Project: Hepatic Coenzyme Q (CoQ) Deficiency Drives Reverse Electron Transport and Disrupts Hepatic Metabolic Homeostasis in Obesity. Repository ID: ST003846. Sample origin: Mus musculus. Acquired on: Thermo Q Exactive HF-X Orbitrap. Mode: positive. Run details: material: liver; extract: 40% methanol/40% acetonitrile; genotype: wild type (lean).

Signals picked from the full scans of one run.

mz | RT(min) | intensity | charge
524.078 | 8.27 | 7.1e4 | -
430.162 | 8.27 | 6.8e4 | -
268.996 | 8.27 | 6.1e4 | -
207.990 | 8.27 | 5.8e4 | -
546.060 | 8.27 | 5.5e4 | -
149.058 | 8.27 | 5.5e4 | -
131.034 | 8.27 | 5.1e4 | -
552.078 | 8.27 | 4.6e4 | -
204.018 | 8.27 | 4.6e4 | -
568.042 | 8.27 | 4.4e4 | -
85.029 | 8.27 | 3.9e4 | -
156.077 | 8.27 | 3.4e4 | -
207.999 | 8.27 | 3.4e4 | -
154.005 | 8.27 | 3.3e4 | -
264.002 | 8.27 | 2.7e4 | -
174.014 | 8.27 | 2.4e4 | -
180.102 | 8.27 | 2.3e4 | -
255.182 | 8.27 | 1.9e4 | -
144.919 | 8.27 | 1.8e4 | -
144.950 | 8.29 | 5.7e4 | -
405.024 | 8.29 | 3.4e4 | -
178.116 | 8.29 | 3.2e4 | -
226.000 | 8.29 | 2.6e4 | -
501.199 | 8.29 | 2.2e4 | -
213.153 | 8.29 | 2.2e4 | -
195.074 | 8.29 | 2.1e4 | -
446.136 | 8.29 | 2.0e4 | -
284.207 | 8.29 | 1.8e4 | -
360.128 | 8.29 | 1.6e4 | -
666.133 | 8.32 | 2.0e5 | -
364.129 | 8.32 | 1.0e5 | -
253.999 | 8.32 | 8.4e4 | -
334.099 | 8.32 | 7.3e4 | -
281.049 | 8.32 | 6.2e4 | -
161.092 | 8.32 | 6.1e4 | -
356.081 | 8.32 | 5.4e4 | -
313.954 | 8.32 | 4.1e4 | -
179.036 | 8.32 | 4.0e4 | -
375.099 | 8.32 | 3.4e4 | -
145.015 | 8.32 | 3.3e4 | -
